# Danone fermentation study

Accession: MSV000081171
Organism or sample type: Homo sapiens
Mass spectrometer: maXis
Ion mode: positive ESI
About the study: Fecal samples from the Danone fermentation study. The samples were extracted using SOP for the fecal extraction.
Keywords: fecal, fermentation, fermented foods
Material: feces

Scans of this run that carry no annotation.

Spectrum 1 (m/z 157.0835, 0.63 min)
97.028, 43 | 99.034, 46 | 106.990, 113 | 111.082, 56 | 116.070, 64
124.993, 59 | 129.981, 46 | 133.045, 43 | 139.074, 54 | 145.963, 46
151.041, 96 | 151.982, 72 | 153.020, 56 | 157.083, 1000

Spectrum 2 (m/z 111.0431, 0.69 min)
78.000, 58 | 86.971, 53 | 87.005, 202 | 88.004, 81 | 94.027, 43
100.001, 76 | 105.012, 45 | 106.011, 43 | 111.044, 1000

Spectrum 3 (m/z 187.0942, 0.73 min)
87.042, 51 | 95.087, 77 | 99.083, 57 | 109.064, 48 | 117.958, 57
118.946, 51 | 126.043, 123 | 127.074, 79 | 128.945, 62 | 131.974, 55
134.986, 37 | 135.051, 79 | 141.089, 90 | 152.024, 62 | 152.953, 44
153.956, 35 | 155.062, 79 | 156.061, 46 | 163.933, 55 | 163.961, 55
168.079, 97 | 169.043, 79 | 169.083, 123 | 172.025, 73 | 173.038, 53
185.116, 55 | 187.094, 1000

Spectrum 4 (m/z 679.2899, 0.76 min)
337.103, 596 | 338.108, 245 | 365.135, 1000 | 366.142, 152

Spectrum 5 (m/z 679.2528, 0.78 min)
337.104, 453 | 338.108, 133 | 365.135, 1000 | 366.138, 166

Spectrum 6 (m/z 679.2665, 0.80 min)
337.106, 564 | 338.114, 94 | 365.134, 1000 | 366.142, 190

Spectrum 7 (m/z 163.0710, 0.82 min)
105.034, 925 | 117.054, 53 | 147.069, 62 | 163.074, 1000

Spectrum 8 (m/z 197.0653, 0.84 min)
105.032, 773 | 135.009, 307 | 139.077, 250 | 140.047, 1000 | 153.091, 227
154.940, 364 | 154.962, 250 | 158.979, 421 | 161.092, 261 | 168.054, 239
170.940, 193 | 172.953, 636 | 174.007, 227 | 174.967, 239 | 179.130, 261
181.050, 273 | 184.038, 182 | 185.065, 352

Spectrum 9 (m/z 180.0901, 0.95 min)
85.064, 108 | 102.032, 91 | 124.051, 72 | 131.055, 82 | 133.052, 114
143.111, 91 | 144.062, 98 | 151.034, 52 | 151.068, 101 | 157.038, 108
159.062, 98 | 159.974, 91 | 162.086, 232 | 165.020, 95 | 169.079, 78
171.085, 1000 | 171.208, 62 | 173.047, 141 | 174.890, 65 | 178.024, 124
180.091, 758

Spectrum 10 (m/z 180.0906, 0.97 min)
85.016, 47 | 98.983, 34 | 102.971, 42 | 118.049, 136 | 122.983, 34
124.053, 129 | 126.099, 51 | 144.062, 73 | 145.074, 45 | 145.112, 42
149.010, 32 | 157.051, 47 | 157.972, 35 | 159.082, 47 | 161.056, 38
162.052, 32 | 162.073, 54 | 162.093, 56 | 169.062, 40 | 171.062, 72
171.086, 736 | 174.204, 51 | 177.049, 40 | 180.091, 1000

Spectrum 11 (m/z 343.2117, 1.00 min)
105.032, 128 | 163.074, 819 | 164.078, 155 | 183.100, 1000 | 184.102, 132

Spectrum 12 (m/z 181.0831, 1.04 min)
95.973, 69 | 103.995, 75 | 115.979, 87 | 118.046, 84 | 123.078, 48
125.023, 51 | 134.098, 174 | 135.033, 66 | 138.997, 54 | 139.038, 48
141.046, 72 | 141.960, 54 | 153.988, 87 | 159.049, 81 | 159.970, 180
165.088, 57 | 166.056, 60 | 171.090, 108 | 181.086, 1000

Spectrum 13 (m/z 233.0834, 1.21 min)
105.031, 729 | 107.084, 235 | 167.837, 294 | 179.000, 1000 | 179.105, 271
186.990, 212 | 197.004, 341 | 204.056, 541 | 207.047, 271 | 209.001, 235
209.072, 329 | 211.068, 376 | 213.018, 318 | 213.164, 353 | 215.029, 682
219.078, 306

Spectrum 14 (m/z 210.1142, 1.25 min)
105.034, 333 | 131.091, 43 | 141.089, 60 | 149.060, 1000 | 150.064, 51
154.056, 45 | 168.967, 86 | 175.002, 43 | 191.039, 57 | 193.012, 49
210.115, 158

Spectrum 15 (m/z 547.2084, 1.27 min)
233.079, 105 | 337.105, 1000 | 338.074, 48 | 338.108, 124

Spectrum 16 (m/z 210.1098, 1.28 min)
96.045, 105 | 105.035, 335 | 116.000, 42 | 149.059, 1000 | 151.043, 44
163.029, 55 | 163.070, 44 | 165.020, 48 | 168.055, 63 | 169.068, 55
172.023, 67 | 206.867, 69

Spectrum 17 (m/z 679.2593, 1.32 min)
337.104, 493 | 338.106, 103 | 365.136, 1000 | 366.138, 207

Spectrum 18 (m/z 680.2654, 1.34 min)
337.104, 475 | 338.110, 63 | 365.135, 1000 | 366.140, 292 | 367.140, 41

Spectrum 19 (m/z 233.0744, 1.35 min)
105.033, 65 | 133.020, 26 | 158.995, 36 | 160.986, 26 | 163.074, 31
164.078, 25 | 167.023, 33 | 181.040, 33 | 191.939, 28 | 197.012, 100
201.002, 29 | 203.120, 21 | 205.029, 25 | 210.060, 31 | 211.938, 26
215.020, 44 | 215.084, 31 | 216.015, 26 | 217.078, 40 | 233.078, 1000

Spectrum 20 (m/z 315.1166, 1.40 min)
105.033, 103 | 149.059, 1000 | 150.062, 104

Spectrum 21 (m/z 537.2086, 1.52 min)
139.007, 53 | 225.109, 143 | 337.050, 45 | 337.106, 1000 | 338.109, 156
365.143, 102

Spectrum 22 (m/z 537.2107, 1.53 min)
223.091, 46 | 225.109, 110 | 337.105, 1000 | 338.109, 350 | 365.131, 78

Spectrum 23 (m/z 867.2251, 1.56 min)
164.931, 84 | 239.121, 54 | 245.029, 61 | 273.081, 105 | 291.091, 79
337.097, 54 | 359.186, 54 | 369.040, 61 | 380.930, 77 | 387.064, 61
397.005, 64 | 414.815, 59 | 424.499, 66 | 433.922, 69 | 443.120, 82
445.058, 74 | 445.114, 1000 | 446.111, 417 | 447.121, 125 | 449.008, 56
451.049, 100 | 459.030, 77 | 480.090, 74 | 503.531, 59 | 510.110, 82
528.045, 69 | 581.628, 66 | 586.887, 59 | 591.152, 74 | 603.119, 64
634.028, 61 | 650.013, 79 | 654.653, 128 | 717.177, 56 | 770.005, 64
865.222, 87

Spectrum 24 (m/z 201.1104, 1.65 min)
95.087, 89 | 97.099, 105 | 109.009, 72 | 132.974, 82 | 137.050, 89
141.088, 76 | 146.963, 76 | 158.959, 69 | 165.092, 161 | 169.040, 53
170.995, 59 | 176.975, 188 | 177.023, 86 | 178.995, 76 | 180.073, 86
181.994, 99 | 183.103, 493 | 199.037, 148 | 201.108, 1000

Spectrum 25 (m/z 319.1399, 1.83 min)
105.035, 317 | 116.963, 287 | 118.004, 248 | 127.035, 198 | 149.059, 792
150.064, 396 | 151.063, 1000 | 158.080, 228 | 161.063, 307 | 163.027, 208
171.098, 386 | 180.069, 208 | 181.035, 238 | 188.025, 366 | 189.058, 248
199.032, 208 | 200.068, 337 | 201.160, 208 | 210.866, 208 | 217.046, 248
228.009, 238 | 235.055, 287 | 241.060, 277 | 243.067, 218 | 261.096, 208
261.128, 475 | 264.245, 228 | 267.052, 317 | 273.149, 208 | 277.130, 257
285.898, 208 | 287.031, 238 | 294.055, 238 | 294.938, 317 | 304.033, 248
313.088, 218

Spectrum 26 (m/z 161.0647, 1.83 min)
105.034, 57 | 126.044, 80 | 137.997, 57 | 138.046, 117 | 142.963, 111
148.058, 100 | 156.057, 85 | 158.022, 71 | 161.065, 1000

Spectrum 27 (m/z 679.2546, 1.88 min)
337.104, 792 | 338.111, 44 | 365.135, 1000 | 366.137, 385

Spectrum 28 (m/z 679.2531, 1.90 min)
185.082, 41 | 337.104, 514 | 338.106, 57 | 365.137, 1000 | 366.142, 157

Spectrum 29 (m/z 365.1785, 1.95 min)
122.094, 38 | 138.026, 44 | 150.091, 49 | 152.988, 49 | 154.043, 76
156.995, 56 | 167.067, 47 | 179.038, 47 | 183.047, 47 | 185.077, 47
192.885, 40 | 229.121, 38 | 231.797, 78 | 232.033, 56 | 243.088, 44
251.076, 40 | 259.122, 49 | 261.034, 69 | 267.045, 62 | 274.143, 49
289.160, 47 | 291.009, 47 | 291.105, 42 | 293.175, 40 | 294.940, 51
315.896, 56 | 332.072, 47 | 335.127, 62 | 337.203, 47 | 338.126, 78
347.119, 47 | 347.161, 271 | 349.170, 69 | 358.351, 71 | 363.163, 104
365.174, 1000

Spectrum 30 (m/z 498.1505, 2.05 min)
87.046, 54 | 115.037, 64 | 116.042, 74 | 125.061, 100 | 133.050, 191
153.053, 171 | 154.058, 98 | 155.065, 49 | 170.056, 85 | 182.059, 63
185.081, 1000 | 186.088, 71 | 191.029, 44 | 193.050, 57 | 209.079, 187
227.091, 141 | 228.091, 44 | 263.083, 66 | 281.099, 101 | 311.109, 72
317.089, 41 | 317.119, 101 | 351.099, 61 | 395.686, 49 | 453.143, 49
471.111, 76 | 498.150, 774

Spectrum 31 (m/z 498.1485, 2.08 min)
115.038, 41 | 133.049, 203 | 153.052, 110 | 154.059, 59 | 185.080, 949
186.082, 47 | 187.103, 43 | 197.076, 52 | 209.079, 147 | 227.091, 173
281.100, 125 | 299.113, 64 | 317.089, 57 | 317.120, 68 | 337.099, 59
340.095, 43 | 403.097, 56 | 498.151, 1000

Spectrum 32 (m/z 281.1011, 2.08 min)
110.974, 102 | 116.990, 104 | 128.984, 92 | 153.054, 181 | 158.997, 94
161.052, 92 | 167.066, 140 | 169.053, 84 | 170.057, 108 | 170.998, 81
177.006, 104 | 185.083, 499 | 186.086, 90 | 189.007, 88 | 196.051, 104
201.006, 106 | 220.074, 122 | 221.045, 79 | 221.084, 110 | 223.057, 381
225.009, 128 | 229.002, 83 | 232.055, 263 | 234.087, 79 | 237.023, 84
241.039, 118 | 258.982, 88 | 259.063, 837 | 260.064, 98 | 263.093, 501
268.069, 1000 | 269.076, 110 | 270.067, 120 | 272.031, 83 | 277.078, 98
281.099, 240

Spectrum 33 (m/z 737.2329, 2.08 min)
87.044, 58 | 127.039, 49 | 143.036, 50 | 163.069, 49 | 185.080, 401
196.949, 44 | 197.060, 45 | 241.039, 61 | 259.066, 47 | 268.071, 185
273.039, 44 | 274.068, 45 | 303.087, 59 | 335.028, 49 | 343.047, 50
347.153, 50 | 351.083, 70 | 352.108, 47 | 355.130, 42 | 386.090, 44
403.093, 85 | 485.172, 44 | 498.152, 1000 | 498.651, 455 | 499.152, 182
499.186, 110 | 499.662, 88 | 501.161, 75 | 502.145, 72 | 512.068, 49
517.124, 130 | 533.095, 52 | 536.141, 61 | 553.107, 42 | 577.234, 50
715.206, 53

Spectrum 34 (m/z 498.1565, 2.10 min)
107.033, 100 | 115.038, 97 | 127.084, 70 | 133.047, 92 | 153.056, 344
158.076, 95 | 167.043, 75 | 168.041, 92 | 170.052, 132 | 185.056, 82
185.081, 1000 | 211.062, 72 | 219.086, 72 | 227.092, 190 | 251.137, 125
261.105, 77 | 269.076, 72 | 281.098, 182 | 289.087, 105 | 291.085, 80
300.111, 130 | 311.112, 75 | 317.091, 87 | 317.124, 137 | 318.122, 150
330.109, 70 | 337.102, 150 | 346.938, 77 | 347.127, 85 | 356.435, 100
445.091, 90 | 453.140, 92 | 459.178, 75 | 483.167, 72 | 496.171, 125
498.156, 150

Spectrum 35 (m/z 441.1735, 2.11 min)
82.036, 18 | 122.077, 26 | 124.037, 20 | 146.064, 17 | 165.082, 20
181.050, 22 | 185.040, 21 | 198.969, 18 | 204.072, 18 | 205.082, 20
208.060, 31 | 221.032, 17 | 223.027, 18 | 226.066, 25 | 227.034, 28
229.031, 24 | 233.078, 35 | 237.058, 25 | 242.993, 19 | 243.070, 24
245.069, 20 | 259.079, 19 | 263.093, 24 | 288.063, 18 | 340.118, 28
349.207, 18 | 359.125, 24 | 367.123, 17 | 369.094, 35 | 394.038, 20
399.069, 38 | 411.160, 18 | 424.191, 20 | 439.167, 19 | 439.218, 19
441.174, 1000

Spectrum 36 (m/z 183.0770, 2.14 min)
93.065, 69 | 97.944, 56 | 97.951, 65 | 97.972, 209 | 98.963, 53
99.078, 128 | 105.067, 65 | 116.971, 140 | 121.034, 75 | 122.059, 84
123.080, 100 | 125.061, 115 | 126.919, 75 | 136.954, 65 | 137.097, 93
139.052, 187 | 144.984, 78 | 148.054, 156 | 149.981, 59 | 153.057, 56
156.986, 75 | 159.932, 59 | 159.970, 732 | 160.056, 81 | 160.960, 72
161.066, 268 | 163.027, 184 | 165.052, 81 | 174.950, 93 | 177.978, 97
183.078, 1000

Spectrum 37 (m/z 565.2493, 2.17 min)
244.058, 41 | 251.127, 1000 | 252.128, 137 | 253.135, 49 | 337.103, 402
338.113, 85 | 365.133, 109 | 399.132, 41 | 503.524, 42

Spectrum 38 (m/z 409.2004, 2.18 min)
105.033, 58 | 115.076, 52 | 137.023, 54 | 139.030, 45 | 147.036, 58
150.023, 45 | 150.079, 56 | 162.015, 47 | 163.068, 71 | 172.062, 52
181.935, 86 | 183.058, 52 | 190.087, 62 | 193.085, 62 | 210.983, 67
227.061, 69 | 228.999, 47 | 230.070, 56 | 233.008, 45 | 256.070, 58
260.021, 45 | 273.028, 54 | 305.102, 47 | 308.124, 47 | 311.048, 45
325.056, 47 | 333.208, 58 | 337.378, 73 | 339.059, 54 | 343.104, 67
365.139, 56 | 367.053, 52 | 391.194, 545 | 392.194, 120 | 407.200, 109
409.204, 1000

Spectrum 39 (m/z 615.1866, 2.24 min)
301.069, 129 | 302.080, 52 | 337.041, 45 | 337.106, 1000 | 338.108, 298
339.107, 56 | 409.183, 69 | 613.165, 45

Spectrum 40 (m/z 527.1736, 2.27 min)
134.039, 87 | 153.093, 95 | 176.030, 55 | 190.054, 53 | 195.011, 64
226.077, 61 | 231.082, 59 | 242.098, 53 | 251.123, 68 | 255.039, 53
261.048, 61 | 266.149, 78 | 267.043, 53 | 267.083, 100 | 277.093, 55
296.061, 59 | 297.105, 72 | 305.045, 59 | 313.039, 70 | 329.092, 61
335.053, 64 | 337.100, 176 | 338.099, 146 | 338.959, 59 | 370.128, 74
381.099, 59 | 382.948, 76 | 409.051, 55 | 421.134, 68 | 432.079, 64
465.173, 61 | 467.150, 61 | 468.913, 68 | 481.159, 93 | 508.212, 57
527.173, 1000
